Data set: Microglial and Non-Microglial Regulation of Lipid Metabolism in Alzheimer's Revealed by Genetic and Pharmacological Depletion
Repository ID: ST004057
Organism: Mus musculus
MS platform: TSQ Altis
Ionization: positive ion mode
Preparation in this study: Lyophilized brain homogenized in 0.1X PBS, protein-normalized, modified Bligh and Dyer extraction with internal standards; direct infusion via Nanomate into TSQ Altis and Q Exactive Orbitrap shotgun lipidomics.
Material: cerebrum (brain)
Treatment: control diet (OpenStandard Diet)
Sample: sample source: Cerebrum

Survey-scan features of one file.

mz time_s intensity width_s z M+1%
824.3 5 5.1e5 5 - -
994.1 5 2.7e5 6 - -
583.4 6 3.6e5 28 - -
553.4 6 2.9e5 6 - -
867.3 7 2.6e5 12 - -
704.9 9 4.5e5 6 - -
508.1 9 3.2e5 10 - -
952.4 9 2.5e5 10 - -
594.9 10 3.2e5 5 - -
726.8 10 2.8e5 7 - -
510.6 10 2.7e5 5 - -
639.6 12 2.7e5 16 - -
889.1 12 2.6e5 15 - -
598.7 13 3.2e5 10 - -
718.8 13 3.0e5 10 - -
884.4 14 3.3e5 12 - -
625.0 14 3.3e5 11 - -
923.0 14 3.2e5 27 - -
924.8 14 2.7e5 17 - -
971.5 15 3.6e5 19 - -
561.5 15 2.7e5 14 - -
540.8 16 2.7e5 11 - -
746.6 17 1.4e6 23 - -
883.6 17 3.1e5 22 - -
649.6 17 2.9e5 18 - -
898.0 18 3.0e5 8 - -
930.4 18 2.6e5 13 - -
563.0 18 2.6e5 13 - -
566.8 20 3.0e5 17 - -
720.8 20 2.6e5 17 - -
553.1 21 3.1e5 36 - -
952.7 21 2.8e5 20 - -
925.9 21 2.6e5 9 - -
728.4 22 3.8e5 13 - -
888.0 22 2.8e5 25 - -
631.1 22 2.8e5 6 - -
637.6 22 2.8e5 14 - -
896.3 23 3.9e5 10 - -
969.9 23 3.5e5 8 - -
926.4 23 2.8e5 7 - -
996.9 23 2.7e5 13 - -
731.4 24 5.5e5 13 - -
704.7 24 3.8e5 10 - -
826.0 24 3.6e5 9 - -
550.3 24 2.8e5 46 - -
627.8 24 2.7e5 9 - -
750.5 25 9.5e5 47 - -
867.5 25 3.6e5 49 - -
677.8 25 3.0e5 9 - -
941.5 25 2.9e5 20 - -
949.0 25 2.9e5 14 - -
558.8 25 2.6e5 19 - -
657.7 26 3.4e5 10 - -
647.3 26 2.7e5 10 - -
599.6 27 4.3e5 12 - -
728.0 27 3.5e5 5 - -
901.9 27 3.0e5 13 - -
946.3 27 2.9e5 15 - -
928.1 27 2.7e5 25 1 92
561.5 28 2.8e5 6 - -
982.6 28 2.6e5 27 - -
613.8 28 2.6e5 7 - -
875.2 28 2.6e5 15 - -
936.3 29 3.4e5 24 - -
884.0 29 3.3e5 9 - -
721.2 29 3.3e5 19 - -
614.7 29 2.7e5 10 - -
602.1 29 2.6e5 13 - -
858.4 30 4.3e5 12 - -
865.5 30 3.8e5 13 - -
689.5 30 3.5e5 16 - -
600.1 30 3.2e5 38 - -
916.1 30 3.1e5 12 - -
559.4 30 2.7e5 7 - -
991.5 30 2.7e5 38 1 99
906.2 30 2.6e5 14 - -
595.5 31 5.3e5 34 - -
660.1 31 3.0e5 13 - -
538.1 31 2.9e5 11 - -
957.3 31 2.6e5 32 - -
648.7 31 2.6e5 10 - -
944.5 32 3.4e5 51 - -
906.8 32 3.4e5 16 - -
911.8 32 3.2e5 14 - -
645.9 32 3.1e5 13 - -
934.2 32 2.7e5 289 - -
948.0 32 2.7e5 37 - -
965.4 32 2.6e5 30 - -
913.7 33 5.5e5 50 - -
544.0 33 3.6e5 19 - -
990.2 33 3.3e5 15 - -
873.6 33 3.2e5 50 - -
589.0 33 3.0e5 18 - -
604.7 33 2.9e5 10 - -
978.1 33 2.6e5 30 - -
912.2 34 3.6e5 10 - -
661.0 36 3.0e5 12 - -
931.2 36 2.9e5 15 - -
718.8 36 2.7e5 16 - -
591.1 36 2.7e5 16 - -
903.1 36 2.7e5 8 - -
967.5 36 2.7e5 15 - -
917.0 36 2.7e5 13 - -
930.1 36 2.6e5 6 - -
749.9 37 6.1e5 10 - -
560.5 37 2.8e5 14 - -
960.0 37 2.6e5 33 - -
869.8 38 3.3e5 14 - -
569.1 38 2.9e5 22 - -
567.0 38 2.8e5 23 - -
571.5 40 4.1e5 39 - -
669.2 40 3.9e5 16 - -
647.5 40 3.2e5 15 - -
892.8 40 3.1e5 265 - -
930.6 40 2.9e5 12 - -
968.9 41 3.5e5 27 - -
922.4 41 3.1e5 267 - -
910.1 41 3.1e5 23 - -
778.4 42 1.0e6 32 - -
710.3 42 9.0e5 5 - -
926.7 42 3.3e5 38 - -
976.2 42 2.9e5 265 - -
869.0 42 2.8e5 17 - -
974.2 42 2.8e5 19 - -
637.4 42 2.7e5 18 - -
985.6 43 3.0e5 295 - -
919.6 43 2.8e5 39 - -
921.9 43 2.6e5 8 - -
720.2 44 3.1e5 13 - -
938.9 44 2.7e5 8 - -
706.8 44 2.7e5 10 - -
575.0 45 3.2e5 5 - -
954.8 45 2.9e5 14 - -
929.2 45 2.6e5 7 - -
541.4 46 3.5e5 10 - -
633.6 46 3.4e5 14 - -
600.4 46 3.3e5 16 - -
982.3 46 2.7e5 36 - -
558.7 46 2.7e5 20 - -
832.6 47 1.9e6 542 - -
830.6 47 1.0e6 541 1 77
752.0 47 6.4e5 9 - -
823.2 47 5.1e5 9 - -
687.6 47 3.5e5 19 - -
866.2 47 3.0e5 12 - -
622.7 47 2.9e5 15 - -
867.0 47 2.8e5 8 - -
875.9 47 2.7e5 255 - -
919.8 47 2.6e5 14 - -
560.0 47 2.5e5 12 - -
953.0 48 3.1e5 11 - -
871.0 48 2.6e5 11 - -
971.2 48 2.6e5 6 - -
748.9 49 9.9e5 8 - -
948.6 49 3.5e5 292 - -
615.2 49 2.9e5 19 - -
991.2 49 2.8e5 7 1 80
918.1 50 2.7e5 28 - -
639.9 50 2.6e5 257 - -
859.6 51 4.7e5 346 - -
885.6 51 3.9e5 52 - -
889.5 51 3.3e5 259 - -
923.3 51 3.1e5 256 - -
977.2 51 3.0e5 22 - -
990.0 51 2.8e5 265 - -
942.9 51 2.7e5 20 - -
861.6 52 6.0e5 342 - -
894.8 52 3.2e5 21 - -
955.8 52 2.6e5 264 - -
567.3 52 2.6e5 18 - -
882.0 52 2.6e5 9 - -
931.0 53 3.0e5 7 - -
729.0 53 2.6e5 250 - -
983.2 53 2.6e5 11 - -
507.2 54 2.6e5 13 - -
730.8 55 4.2e5 10 - -
825.2 55 4.1e5 256 - -
721.2 55 3.0e5 4 - -
920.5 55 2.9e5 254 - -
864.9 55 2.7e5 14 - -
873.2 55 2.7e5 10 - -
565.4 55 2.7e5 10 - -
851.5 56 3.5e5 17 - -
890.3 56 3.5e5 256 - -
973.0 56 3.1e5 256 1 69
930.4 56 2.9e5 252 - -
875.2 56 2.7e5 250 - -
618.9 56 2.6e5 11 - -
521.0 56 2.5e5 7 - -
549.4 57 5.9e5 41 - -
931.4 57 3.7e5 257 - -
867.9 57 3.7e5 13 - -
566.2 57 3.0e5 24 - -
860.6 58 9.2e5 339 - -
911.6 58 3.3e5 256 - -
992.8 58 2.8e5 254 - -
905.0 58 2.7e5 254 - -
653.0 59 5.3e5 245 - -
874.2 60 3.1e5 254 - -
716.0 301 3.0e5 257 - -
